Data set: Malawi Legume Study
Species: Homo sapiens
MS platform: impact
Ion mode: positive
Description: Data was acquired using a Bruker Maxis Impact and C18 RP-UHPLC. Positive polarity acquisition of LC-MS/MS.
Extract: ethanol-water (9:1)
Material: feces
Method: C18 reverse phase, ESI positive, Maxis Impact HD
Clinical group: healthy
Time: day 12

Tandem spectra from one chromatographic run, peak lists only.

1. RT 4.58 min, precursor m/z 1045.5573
Ion m/z	relative abundance
111.0392	0.123
123.1201	0.087
129.0565	0.098
130.0610	0.095
189.1680	0.106
197.0981	0.087
205.1552	0.095
217.2022	0.103
243.2184	0.092
251.2208	0.087
288.0892	0.095
303.0716	0.092
323.0874	0.103
405.3508	0.092
423.3659	1.000
424.3618	0.385
425.3710	0.249
434.6941	0.087
435.6684	0.095
465.9414	0.123
511.3682	0.098
564.1830	0.126
575.3033	0.101
599.3749	0.179
600.3923	0.112
644.7812	0.087
741.8089	0.145
998.5536	0.103

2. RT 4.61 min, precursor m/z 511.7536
Ion m/z	relative abundance
129.0536	0.037
135.1154	0.045
170.9955	0.027
189.1601	0.024
201.0045	0.046
203.1786	0.026
207.0300	0.028
219.0168	0.065
261.0219	0.030
279.0400	0.102
280.0595	0.042
292.0400	0.027
293.0189	0.064
335.0327	0.048
347.0649	0.023
425.0948	0.086
481.0873	0.139
482.0841	0.035
483.0923	0.023
491.2424	0.125
491.7473	0.056
492.2436	0.026
500.1591	0.031
500.2457	1.000
500.7475	0.579
501.2487	0.213
501.7565	0.033
511.7544	0.107

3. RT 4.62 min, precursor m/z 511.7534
Ion m/z	relative abundance
105.0722	0.034
123.1167	0.037
131.0887	0.051
147.1176	0.026
151.1080	0.029
152.9850	0.047
174.1392	0.027
198.0284	0.041
203.0242	0.027
215.1776	0.029
219.0143	0.045
229.1908	0.034
237.0191	0.027
261.0271	0.049
279.0391	0.076
280.0425	0.039
293.0121	0.058
335.0187	0.051
425.0859	0.037
443.1157	0.029
481.0865	0.180
491.2417	0.049
500.2471	1.000
500.7460	0.626
501.2506	0.122
501.7489	0.040
502.2394	0.031
511.7521	0.101

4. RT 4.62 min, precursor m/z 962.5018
Ion m/z	relative abundance
142.0179	0.102
154.9248	0.099
199.0235	0.147
205.0339	0.096
273.0583	0.117
281.0532	0.135
285.0663	0.138
291.0851	0.126
309.2150	0.108
331.1040	0.643
343.2157	0.099
379.0891	0.144
415.1114	0.150
427.1209	0.111
445.1325	0.417
479.1404	0.141
481.0810	0.126
481.3717	0.183
507.1279	1.000
508.1362	0.351
641.8176	0.102
650.2806	0.099
658.3929	0.111
662.6502	0.099
816.9651	0.096
872.6826	0.096
945.9321	0.156
962.4892	0.471

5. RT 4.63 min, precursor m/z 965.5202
Ion m/z	relative abundance
146.9733	0.030
242.1543	0.041
276.1242	0.030
304.9018	0.030
309.1514	0.039
331.0979	0.061
332.0493	0.030
357.2812	0.036
375.0872	0.031
382.3139	0.029
403.8117	0.034
415.1223	0.030
417.3449	0.030
445.1371	0.089
450.9135	0.032
505.4482	0.033
507.1308	0.231
508.1334	0.070
525.1483	0.044
546.0378	0.030
657.3938	0.039
717.2479	0.032
757.3831	0.039
785.3881	0.037
838.6741	0.033
962.9852	0.032
963.5022	0.072
965.5105	1.000

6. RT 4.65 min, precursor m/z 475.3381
Ion m/z	relative abundance
83.0884	0.110
99.9884	0.077
101.0050	0.077
105.0422	0.090
127.1152	0.087
133.0146	0.160
149.0943	0.087
161.1254	0.090
185.0862	0.097
187.1412	0.090
200.9184	0.080
231.1570	0.077
257.1836	0.087
267.9420	0.167
306.1429	0.080
360.1433	0.100
392.1891	0.087
398.9827	0.087
407.0381	0.083
431.2644	0.097
439.7369	0.103
449.2587	0.087
451.1514	0.107
452.7095	0.100
455.6911	0.120
457.3624	0.080
468.5141	0.103
475.3367	1.000

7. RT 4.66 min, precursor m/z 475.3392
Ion m/z	relative abundance
107.0778	0.058
110.9776	0.063
111.0814	0.095
161.1348	0.069
176.9393	0.059
184.0417	0.078
196.0089	0.054
261.1430	0.061
279.1951	0.076
322.2166	0.059
336.1151	0.078
337.2379	0.076
375.2835	0.063
389.1536	0.056
395.2242	0.089
419.0598	0.054
426.4860	0.059
431.2475	0.072
437.3539	0.061
440.4205	0.076
443.0038	0.065
454.1693	0.067
455.3497	0.117
456.3537	0.059
467.2714	0.082
473.2370	0.054
473.3551	0.059
475.3353	1.000

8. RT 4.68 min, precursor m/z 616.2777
Ion m/z	relative abundance
210.9195	0.263
212.9161	0.357
227.9225	0.457
232.9206	0.307
243.9399	0.610
245.9360	0.953
246.9198	0.390
247.9306	0.617
263.9498	0.323
267.9380	0.413
269.9364	0.650
287.9444	0.397
290.9221	0.327
311.9482	0.307
329.9563	0.617
331.9495	0.367
393.9732	0.443
395.2255	0.290
413.2339	1.000
432.2475	0.363
475.9950	0.477
477.9891	0.327
493.1924	0.343
511.1985	0.833
512.2012	0.500
529.2123	0.347
540.0008	0.690
558.0181	0.460

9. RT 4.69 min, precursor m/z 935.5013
Ion m/z	relative abundance
121.1036	0.027
129.0559	0.044
167.0903	0.026
181.0058	0.030
269.0584	0.039
276.8912	0.029
301.0858	0.162
349.0770	0.030
368.1119	0.034
397.1068	0.044
412.1621	0.030
415.1199	0.078
477.1214	0.245
478.1204	0.075
479.1241	0.034
495.1278	0.034
583.2535	0.033
657.3938	0.033
687.1940	0.027
691.3769	0.030
691.4258	0.029
703.8338	0.027
860.4651	0.028
861.4751	0.027
932.4984	0.065
932.9866	0.058
933.4932	0.062
935.4985	1.000

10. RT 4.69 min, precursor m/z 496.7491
Ion m/z	relative abundance
85.0313	0.031
95.0877	0.039
107.0878	0.040
121.1027	0.070
133.1082	0.035
135.1188	0.067
159.1201	0.039
161.1319	0.079
170.9935	0.046
173.1340	0.047
175.1477	0.043
185.0091	0.048
189.0050	0.071
207.0195	0.039
249.0259	0.131
305.0165	0.066
323.0264	0.060
357.3761	0.035
410.2115	0.035
451.0786	0.156
476.2428	0.095
485.2415	1.000
485.7404	0.685
486.2347	0.174
486.7507	0.052
487.2443	0.109
487.7430	0.036
496.7465	0.089

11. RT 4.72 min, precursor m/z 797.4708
Ion m/z	relative abundance
141.0187	0.113
159.0281	0.149
163.0583	0.239
177.0341	0.153
189.1564	0.095
201.1616	0.160
203.1776	0.420
215.1801	0.169
217.1963	0.108
219.1754	0.214
221.1888	0.228
229.1933	0.174
233.1952	0.097
269.2267	0.162
365.3229	0.151
405.3481	0.122
423.3625	0.919
424.3627	0.300
425.3655	0.115
441.3727	1.000
442.3884	0.244
582.3882	0.099
599.4084	0.250
600.3951	0.122
617.3981	0.140
636.4252	0.126
646.7711	0.106
797.4677	0.707

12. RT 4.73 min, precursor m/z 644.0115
Ion m/z	relative abundance
156.0821	0.093
161.1243	0.093
203.1833	0.108
206.9997	0.080
211.1412	0.093
260.1120	0.080
297.1222	0.089
313.0391	0.077
337.0356	0.086
357.2769	0.105
365.2452	0.074
368.8174	0.102
371.1791	0.083
393.9928	0.102
446.9722	0.074
455.9628	0.083
462.1620	0.080
489.2509	0.083
505.2171	0.102
512.1702	0.108
558.0210	0.089
571.2193	0.102
576.2276	0.111
576.7199	0.077
593.8839	0.074
624.1410	0.080
641.4805	0.083
644.0090	1.000

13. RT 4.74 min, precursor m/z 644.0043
Ion m/z	relative abundance
177.1116	0.088
189.1648	0.115
206.9206	0.142
217.0845	0.081
235.0595	0.084
269.0179	0.081
300.9535	0.084
305.9931	0.081
322.8839	0.095
328.9496	0.088
335.0131	0.095
340.1503	0.081
372.9962	0.095
373.9691	0.078
466.1676	0.101
485.0840	0.091
536.2366	0.101
540.6599	0.088
573.1880	0.088
603.1105	0.084
605.0471	0.112
611.4158	0.095
623.3942	0.101
623.5284	0.101
636.9497	0.088
640.9929	0.091
641.4120	0.115
644.0079	1.000

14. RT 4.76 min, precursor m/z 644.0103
Ion m/z	relative abundance
103.0411	0.069
153.0542	0.061
164.1123	0.059
183.1147	0.065
223.1297	0.057
227.0079	0.055
232.9362	0.063
273.0982	0.076
288.9851	0.059
295.2378	0.059
377.7112	0.061
429.2366	0.082
433.1558	0.057
442.9732	0.061
476.5757	0.080
491.0504	0.057
491.7905	0.080
520.2454	0.109
545.2021	0.057
585.9905	0.057
590.4216	0.065
595.0392	0.061
602.0263	0.164
637.5427	0.105
641.0104	0.196
641.5335	0.069
642.2652	0.057
644.0080	1.000

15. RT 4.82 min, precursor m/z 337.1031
Ion m/z	relative abundance
82.9474	0.072
85.1026	0.059
127.0052	0.080
167.0368	0.045
201.0079	0.064
210.9322	0.056
213.2276	0.067
229.0664	0.048
230.8947	0.072
231.0519	0.053
264.9291	0.051
273.0093	0.072
282.8779	0.067
292.9175	0.064
293.0460	0.043
300.8963	0.051
309.9012	0.045
316.6688	0.070
318.0906	0.083
332.0100	0.059
335.1634	0.075
335.2225	0.064
337.1057	1.000

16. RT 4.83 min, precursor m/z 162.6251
Ion m/z	relative abundance
85.0682	0.744
118.0652	0.442
119.9709	0.744
126.0644	0.604
128.0209	0.558
129.0243	0.535
132.9800	0.512
135.0952	0.535
139.9879	0.628
142.0419	0.907
148.0949	0.372
149.1068	0.674
150.1293	1.000
157.1153	0.977

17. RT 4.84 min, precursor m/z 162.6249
Ion m/z	relative abundance
84.9625	0.595
101.9497	0.595
107.9998	0.428
119.0590	0.452
120.0803	0.667
122.0148	0.595
122.0957	1.000
126.9030	1.000
128.0230	0.667
134.0978	0.428
135.8622	0.762
140.0909	0.762
141.0892	0.952
145.0676	0.500
147.0724	0.381
148.0909	0.643
149.1122	0.690
150.1275	0.643
151.1308	0.452
158.9760	0.643

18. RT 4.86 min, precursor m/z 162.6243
Ion m/z	relative abundance
84.9610	0.471
97.9709	0.569
119.0611	0.863
129.0029	0.314
140.0303	0.510
147.0894	1.000
148.0754	0.412
149.1090	0.549
149.9722	0.392
150.0393	0.412
161.0343	0.412

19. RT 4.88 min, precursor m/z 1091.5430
Ion m/z	relative abundance
85.0296	0.041
145.0476	0.101
170.0629	0.031
185.0426	0.054
299.0695	0.054
331.0965	0.174
391.1173	0.058
423.3674	0.038
445.1276	0.208
469.1745	0.041
481.0955	0.032
487.7653	0.031
489.1174	0.047
507.0728	0.036
507.1343	0.228
508.1231	0.036
508.1628	0.034
509.1190	0.033
525.1437	0.036
541.1274	0.032
607.4006	0.039
816.3688	0.035
1016.5049	0.057
1017.0241	0.054
1088.5586	0.053
1089.0439	0.032
1089.5432	0.034
1091.5435	1.000

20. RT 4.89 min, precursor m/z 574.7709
Ion m/z	relative abundance
127.0394	0.190
135.1161	0.040
145.1041	0.034
149.1262	0.034
167.0117	0.033
173.1365	0.045
175.1440	0.067
177.0057	0.037
189.0100	0.067
215.1762	0.033
217.1920	0.049
219.0137	0.044
229.1932	0.033
261.0246	0.122
263.0446	0.033
279.0355	0.217
425.0893	0.103
426.0951	0.052
481.0864	0.293
482.0913	0.052
554.2632	0.061
554.7641	0.037
563.1746	0.057
563.2609	1.000
563.7661	0.509
564.2682	0.182
564.7626	0.074
574.7702	0.086

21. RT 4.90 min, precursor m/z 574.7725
Ion m/z	relative abundance
101.0225	0.067
119.0832	0.044
127.0377	0.138
143.0041	0.046
149.1344	0.046
170.9967	0.061
173.1367	0.049
175.1481	0.072
176.1475	0.059
201.0032	0.051
201.1631	0.044
205.1970	0.061
219.0132	0.090
257.2235	0.045
279.0323	0.113
293.0186	0.047
335.0356	0.047
425.0970	0.096
431.2417	0.044
481.0831	0.430
482.0867	0.076
554.2653	0.103
560.2210	0.048
563.2578	1.000
563.7623	0.568
564.2633	0.197
564.7708	0.063
574.7678	0.073

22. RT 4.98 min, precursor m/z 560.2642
Ion m/z	relative abundance
95.0878	0.086
119.0845	0.093
127.0407	0.184
133.1017	0.164
161.1298	0.108
170.9959	0.261
179.1853	0.084
203.1857	0.106
207.0187	0.077
231.0145	0.113
249.0204	0.124
267.0363	0.100
267.2080	0.093
281.2263	0.077
305.0236	0.100
323.0304	0.117
405.3511	0.080
437.1978	0.084
451.0761	0.400
452.0970	0.095
488.5910	0.089
539.2529	0.259
539.4871	0.102
539.7567	0.164
548.2541	0.801
548.7581	1.000
549.2534	0.365
549.7648	0.144

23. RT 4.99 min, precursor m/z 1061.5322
Ion m/z	relative abundance
129.0530	0.064
145.0485	0.090
177.1636	0.045
181.0102	0.062
183.1510	0.045
291.3201	0.056
301.0886	0.209
385.1058	0.054
385.1280	0.059
397.1001	0.053
415.1157	0.060
416.1223	0.054
459.1075	0.059
472.5746	0.065
477.1182	0.352
478.1373	0.098
621.7250	0.079
622.0289	0.060
668.3275	0.050
680.4062	0.051
751.5090	0.073
831.9512	0.057
987.5034	0.054
1019.4644	0.047
1058.5464	0.085
1059.0197	0.070
1059.5386	0.053
1061.5280	1.000

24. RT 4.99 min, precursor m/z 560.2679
Ion m/z	relative abundance
81.0703	0.066
95.0867	0.070
119.0861	0.084
127.0396	0.195
149.0858	0.064
183.0721	0.080
189.1615	0.072
203.0273	0.072
267.0410	0.095
313.2417	0.072
323.0287	0.158
326.9382	0.070
386.8771	0.080
405.3475	0.068
423.3697	0.072
451.0800	0.290
452.0788	0.078
467.2249	0.074
475.2240	0.072
539.2532	0.241
539.7342	0.070
540.7715	0.089
548.2581	0.811
548.7560	1.000
549.2546	0.255
550.2682	0.076
557.3104	0.070
557.3484	0.068

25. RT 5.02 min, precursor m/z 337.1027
Ion m/z	relative abundance
112.9907	0.044
141.0198	0.097
159.0722	0.075
190.8695	0.046
225.0302	0.070
234.9320	0.053
254.0295	0.040
257.0979	0.048
264.0988	0.057
268.9472	0.044
304.0485	0.066
304.7482	0.073
308.1200	0.075
310.2482	0.048
313.2013	0.037
316.2140	0.062
321.2037	0.051
323.1183	0.073
331.2188	0.114
332.9151	0.044
335.2158	0.055
337.1012	1.000

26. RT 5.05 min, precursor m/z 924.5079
Ion m/z	relative abundance
127.0391	0.220
141.0190	0.297
145.0488	0.236
149.1308	0.115
175.1517	0.148
189.1609	0.159
200.1496	0.082
201.1629	0.116
203.1807	0.295
205.1948	0.084
233.1956	0.102
255.2073	0.077
405.3526	0.428
423.3636	1.000
424.3647	0.384
441.3695	0.121
442.3801	0.069
567.4081	0.772
568.4222	0.174
585.3980	0.080
599.3870	0.174
600.3951	0.085
725.4313	0.070
743.4363	0.149
744.4402	0.108
921.9141	0.100
922.0090	0.292
924.5131	0.271

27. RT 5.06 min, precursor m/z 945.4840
Ion m/z	relative abundance
79.0248	0.065
157.0962	0.079
160.9333	0.055
299.1732	0.067
361.0765	0.170
379.0810	0.077
386.2596	0.057
391.9434	0.055
399.2159	0.055
419.9754	0.059
484.0443	0.067
509.1954	0.069
515.1987	0.067
585.0212	0.055
619.8098	0.061
726.6853	0.099
740.0652	0.057
797.0381	0.055
807.6201	0.071
834.7710	0.055
851.5594	0.055
866.0683	0.089
870.0662	0.067
870.4608	0.055
902.0301	0.063
915.4198	0.061
920.9081	0.063
945.4802	1.000

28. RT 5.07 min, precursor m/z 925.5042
Ion m/z	relative abundance
123.1215	0.096
127.0384	0.232
145.0500	0.337
159.0356	0.108
189.1652	0.108
191.1724	0.202
199.1481	0.135
201.1585	0.106
203.1833	0.234
217.1946	0.133
257.2261	0.099
405.3498	0.111
406.3586	0.113
423.2852	0.103
423.3636	1.000
424.3683	0.451
425.3771	0.096
486.6839	0.094
528.5424	0.094
549.3984	0.101
567.3997	0.271
568.4100	0.170
569.4861	0.103
599.3858	0.096
743.4366	0.155
922.0057	0.337
923.0254	0.155
923.5056	0.357

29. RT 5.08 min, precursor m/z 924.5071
Ion m/z	relative abundance
119.0861	0.115
127.0388	0.339
134.1042	0.079
141.0155	0.132
145.0498	0.296
159.0292	0.103
171.1139	0.087
175.1442	0.132
177.0333	0.082
191.1773	0.176
201.1403	0.084
233.9845	0.099
256.2118	0.106
405.3470	0.255
423.3624	1.000
424.3571	0.293
517.5497	0.096
549.3887	0.089
567.4030	0.493
568.4066	0.260
569.4180	0.089
585.4189	0.125
743.4368	0.238
761.4396	0.144
762.4545	0.082
922.0085	0.406
922.9995	0.156
924.5059	0.373

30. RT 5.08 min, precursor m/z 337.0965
Ion m/z	relative abundance
77.0117	0.563
93.0769	0.354
122.0323	0.479
125.0818	0.542
140.0677	0.479
146.9957	0.646
159.1156	0.563
184.0704	0.500
210.8485	0.417
234.9207	0.479
244.9978	0.854
249.1323	0.375
254.9923	0.625
255.8300	0.521
257.1252	0.646
261.0325	0.417
276.9769	0.771
279.2166	0.604
281.9751	0.375
293.1321	0.625
297.9116	0.354
298.8811	0.604
303.2032	0.354
308.6996	0.771
309.1453	0.458
325.3092	0.646
335.2258	1.000

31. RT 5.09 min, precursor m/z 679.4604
Ion m/z	relative abundance
136.0029	0.065
169.0767	0.053
184.0737	0.132
232.0353	0.051
255.0116	0.065
301.0250	0.063
308.2935	0.069
332.2034	0.059
365.1134	0.069
421.2160	0.073
422.9147	0.051
430.8582	0.065
443.5099	0.071
481.2413	0.063
494.4268	0.059
537.3054	0.061
538.5178	0.165
539.5248	0.196
586.8011	0.049
606.9483	0.061
635.4650	0.073
657.4692	0.053
676.3476	0.063
676.5342	0.065
677.4341	0.090
677.5423	0.057
677.8627	0.053
679.4588	1.000

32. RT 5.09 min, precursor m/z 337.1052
Ion m/z	relative abundance
114.0016	0.047
126.0249	0.041
130.9135	0.043
140.0609	0.037
149.0933	0.043
154.9393	0.033
216.0613	0.037
219.9535	0.060
223.0680	0.041
247.1458	0.066
288.7850	0.049
302.0222	0.047
321.2647	0.068
331.2188	0.109
335.2137	0.163
337.1018	1.000

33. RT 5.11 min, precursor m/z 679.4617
Ion m/z	relative abundance
83.0238	0.022
127.1113	0.022
133.0995	0.022
253.1884	0.029
301.1672	0.025
359.2731	0.022
369.2578	0.027
405.0499	0.022
421.9132	0.025
424.8396	0.025
440.9408	0.035
466.0579	0.025
488.9543	0.028
491.6867	0.033
492.2119	0.022
499.0348	0.031
536.5464	0.023
538.5106	0.095
544.4669	0.024
567.7899	0.039
598.9379	0.027
610.8266	0.033
622.0344	0.030
629.9575	0.035
659.2742	0.023
661.1252	0.022
677.5524	0.029
679.4577	1.000

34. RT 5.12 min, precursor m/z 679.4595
Ion m/z	relative abundance
110.0872	0.016
112.1206	0.018
127.1102	0.015
184.0731	0.018
187.1450	0.014
196.0498	0.013
204.0879	0.012
218.0311	0.015
219.1201	0.016
220.9702	0.017
227.0675	0.013
263.0859	0.018
363.0102	0.012
389.2580	0.013
395.7985	0.014
473.8457	0.023
520.2496	0.013
537.2246	0.014
538.5238	0.031
539.5351	0.031
549.2448	0.016
610.4926	0.016
613.9073	0.014
629.0645	0.014
640.1807	0.013
647.7336	0.018
677.4039	0.013
679.4594	1.000

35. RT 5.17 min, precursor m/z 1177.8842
Ion m/z	relative abundance
175.1484	0.021
195.1367	0.022
221.1527	0.021
339.2664	0.033
357.2773	1.000
358.2809	0.264
359.2831	0.026
375.2867	0.098
376.2915	0.028
785.5941	0.308
786.5955	0.165
787.5958	0.041

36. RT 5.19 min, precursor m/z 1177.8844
Ion m/z	relative abundance
175.1457	0.023
215.1757	0.034
221.1538	0.023
243.2095	0.022
257.2240	0.020
275.1989	0.040
339.2668	0.054
357.2109	0.022
357.2772	1.000
358.2810	0.238
359.2784	0.030
375.2870	0.125
376.2873	0.028
785.5928	0.296
786.5964	0.206
787.5991	0.062

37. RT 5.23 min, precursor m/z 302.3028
Ion m/z	relative abundance
84.9612	0.128
85.0219	0.057
91.0573	0.091
102.0197	0.071
121.0994	0.081
132.9596	0.071
135.0912	0.071
153.9770	0.071
172.9518	0.064
176.8841	0.088
195.9651	0.057
214.1115	0.084
226.8913	0.071
234.1107	0.064
252.1449	0.149
252.9899	0.078
254.9635	0.142
258.2893	0.054
266.0024	0.068
279.1731	0.098
282.2635	0.061
283.9024	0.068
285.2864	0.095
288.0152	0.108
291.0088	0.084
299.1355	0.088
300.2944	0.078
302.3007	1.000

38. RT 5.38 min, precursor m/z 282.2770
Ion m/z	relative abundance
95.0866	0.065
97.0656	0.104
132.9500	0.133
133.0644	0.074
147.1205	0.074
155.9701	0.071
167.0916	0.074
172.9472	0.061
181.9048	0.061
191.0252	0.052
227.0304	0.081
231.0965	0.074
234.1167	0.117
252.2659	0.117
264.2673	0.133
277.9751	0.071
282.2754	1.000

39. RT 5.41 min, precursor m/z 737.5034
Ion m/z	relative abundance
86.0977	0.016
119.0697	0.018
127.9198	0.015
171.1194	0.015
184.0743	0.035
337.9418	0.020
369.0215	0.020
370.0356	0.016
371.0062	0.015
378.9669	0.021
428.1774	0.014
434.8180	0.015
436.8985	0.020
461.2216	0.018
497.3558	0.014
528.3842	0.020
583.1141	0.017
617.7980	0.015
625.3613	0.015
633.9881	0.015
642.7355	0.020
685.9873	0.017
729.6557	0.015
730.4254	0.019
734.5826	0.023
734.9926	0.017
735.5839	0.019
737.5037	1.000

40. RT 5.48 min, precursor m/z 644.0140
Ion m/z	relative abundance
89.0618	0.086
98.9765	0.079
149.1313	0.073
177.0505	0.073
284.2683	0.095
297.1227	0.073
309.8427	0.083
309.9679	0.083
339.2980	0.105
372.1539	0.089
396.1729	0.124
415.2693	0.073
481.2998	0.140
505.0699	0.079
572.0148	0.079
575.2592	0.086
599.9877	0.073
600.6443	0.092
601.4073	0.098
610.3021	0.098
618.0277	0.102
625.6157	0.076
640.3483	0.086
641.0004	0.079
641.3633	0.095
641.4846	0.079
642.1039	0.079
644.0123	1.000

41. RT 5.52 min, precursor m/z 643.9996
Ion m/z	relative abundance
118.9939	1.000
134.9147	0.481
165.0146	0.654
169.0864	0.481
207.0022	0.789
215.0481	0.500
245.0844	0.769
281.0049	0.461
297.2076	0.634
310.0199	0.500
310.0632	0.577
315.0869	0.654
331.2183	0.442
344.8262	0.885
393.3528	0.654
398.1717	0.634
420.2734	0.500
437.2254	0.442
449.6787	0.673
495.1520	0.673
508.4533	0.442
543.0980	0.538
544.3163	0.442
544.9528	0.673
583.1716	0.461
605.9811	0.558
636.3858	0.461
639.3482	0.750

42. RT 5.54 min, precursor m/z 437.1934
Ion m/z	relative abundance
81.0695	0.035
119.1323	0.059
120.9387	0.026
125.0947	0.038
142.0249	0.065
149.1310	0.034
173.0137	0.038
198.0465	0.043
205.1810	0.028
216.0488	0.046
268.2615	0.091
278.1715	0.027
283.8939	0.045
299.2089	0.046
299.2560	1.000
300.2514	0.095
304.8460	0.027
311.1639	0.028
319.1751	0.029
339.0463	0.037
341.9255	0.030
379.2307	0.072
389.8772	0.059
419.2036	0.027
422.2642	0.138
423.2083	0.039
424.6720	0.027
437.1956	0.150

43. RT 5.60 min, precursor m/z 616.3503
Ion m/z	relative abundance
188.0918	0.462
208.9228	0.285
227.9279	0.474
241.9368	0.292
243.9373	0.466
245.9364	0.858
246.9206	1.000
247.9289	0.328
248.9150	0.360
267.9371	0.273
269.9332	0.613
286.0586	0.336
287.9457	0.589
289.9449	0.336
290.9219	0.498
309.9484	0.415
311.9478	0.360
313.2691	0.324
331.9501	0.486
371.9704	0.364
373.9573	0.340
393.9681	0.522
411.9688	0.296
413.9668	0.447
475.9870	0.308
540.0017	0.988
558.0188	0.375
616.3492	0.451

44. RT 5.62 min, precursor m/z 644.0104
Ion m/z	relative abundance
135.1113	0.083
136.9238	0.083
197.0418	0.087
201.0627	0.083
203.0006	0.087
243.0224	0.100
247.0850	0.100
261.2198	0.153
317.0675	0.157
324.2939	0.093
362.8669	0.090
420.1497	0.137
431.1558	0.100
534.8582	0.093
539.2645	0.137
540.8027	0.087
541.1011	0.103
548.0824	0.110
551.5194	0.093
557.2863	0.153
580.2936	0.087
596.9791	0.100
598.3135	0.107
601.4446	0.100
601.9933	0.183
622.7618	0.120
631.1636	0.103
644.0146	1.000

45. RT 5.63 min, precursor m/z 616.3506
Ion m/z	relative abundance
186.9635	0.306
188.0893	0.306
204.9713	0.332
206.9689	0.296
227.9246	0.498
243.9393	0.788
245.9342	0.874
246.9216	0.651
247.9341	0.635
267.9411	0.385
269.9356	0.521
274.9288	0.296
288.9294	0.299
289.9355	0.409
290.9260	0.282
313.2763	0.665
331.9533	0.555
333.9474	0.269
351.9609	0.276
393.9672	0.425
413.9735	0.479
475.9913	0.428
477.9832	0.495
532.2990	0.272
540.0073	1.000
558.0175	0.322
598.3321	0.551
616.3477	0.917

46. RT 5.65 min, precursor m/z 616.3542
Ion m/z	relative abundance
188.0928	0.688
204.9729	0.396
212.9116	0.728
243.9399	0.936
245.9367	0.668
246.9221	0.381
247.9311	0.812
248.9155	0.401
267.9387	0.614
269.9361	0.446
285.9520	0.475
287.9446	0.495
289.9427	0.426
309.9506	0.604
311.9435	0.421
313.2703	1.000
329.9556	0.381
349.9615	0.381
351.9535	0.411
393.9703	0.505
413.9767	0.688
475.9935	0.782
477.9895	0.456
532.3081	0.594
540.0098	0.762
558.0259	0.381
580.3224	0.416
616.3461	0.683

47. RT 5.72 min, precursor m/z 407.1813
Ion m/z	relative abundance
99.1180	0.079
145.0245	0.094
150.0797	0.073
154.0175	0.070
190.9492	0.073
223.9684	0.076
249.8419	0.067
250.0723	0.076
266.0728	0.079
269.9372	0.085
283.1125	0.076
290.0974	0.085
293.2085	0.082
303.9726	0.070
316.9412	0.067
332.1581	0.085
333.0034	0.076
334.1481	0.067
347.1967	0.073
349.2190	0.082
357.2212	0.070
359.1783	0.067
362.2261	0.070
391.0454	0.070
394.6788	0.125
400.9436	0.079
401.1684	0.076
407.1825	1.000

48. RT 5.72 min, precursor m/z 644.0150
Ion m/z	relative abundance
98.9871	0.142
120.0672	0.088
136.9206	0.091
166.0898	0.124
171.0051	0.160
173.0172	0.145
206.9962	0.106
246.9036	0.091
261.7586	0.085
274.0720	0.088
274.1004	0.085
283.2404	0.091
298.9039	0.103
317.0583	0.314
326.2211	0.100
390.2743	0.103
431.0161	0.091
445.1543	0.088
492.9691	0.094
503.2509	0.097
521.2667	0.106
547.7054	0.097
557.2770	0.160
571.2449	0.100
593.0741	0.121
598.3049	0.085
616.3088	0.085
644.0104	1.000

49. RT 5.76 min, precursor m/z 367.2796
Ion m/z	relative abundance
132.9574	0.047
137.1330	0.070
153.0689	0.052
156.9677	0.055
169.0260	0.057
207.0765	0.044
230.2144	0.044
236.8724	0.081
246.9127	0.052
247.0561	0.057
283.2097	0.063
299.1411	0.057
305.0001	0.052
310.8891	0.065
320.3174	0.052
336.1760	0.047
343.2366	0.057
345.2107	0.063
347.2577	0.055
358.0142	0.070
361.2300	0.094
365.1116	0.050
365.1428	0.149
365.2375	0.052
365.2587	0.084
365.3492	0.050
367.2773	1.000

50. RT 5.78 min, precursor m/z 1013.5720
Ion m/z	relative abundance
85.0301	0.050
141.0163	0.055
147.0638	0.065
163.0564	0.089
201.1595	0.057
203.1782	0.076
205.1520	0.062
247.0764	0.054
269.2289	0.077
297.2529	0.049
309.1176	0.065
323.0937	0.073
405.3502	0.092
406.3475	0.070
423.3156	0.068
423.3613	1.000
424.3645	0.294
425.3614	0.069
511.4144	0.066
529.4377	0.049
581.3830	0.074
599.4008	0.103
635.8226	0.046
687.4449	0.059
705.4620	0.118
706.4578	0.058
867.5065	0.108
1013.5605	0.132

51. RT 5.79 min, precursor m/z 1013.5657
Ion m/z	relative abundance
129.0508	0.065
141.0184	0.100
147.0604	0.060
161.1332	0.094
175.1501	0.070
177.1638	0.071
201.1644	0.082
203.1801	0.098
243.2122	0.065
273.0950	0.057
305.0838	0.083
365.3242	0.062
405.3530	0.213
406.3530	0.084
423.3622	1.000
424.3652	0.355
425.3666	0.086
581.3829	0.142
582.3831	0.061
599.3934	0.106
676.4833	0.067
687.4470	0.111
705.4555	0.065
706.4692	0.065
851.5239	0.089
867.5155	0.096
868.5089	0.120
1013.5769	0.172
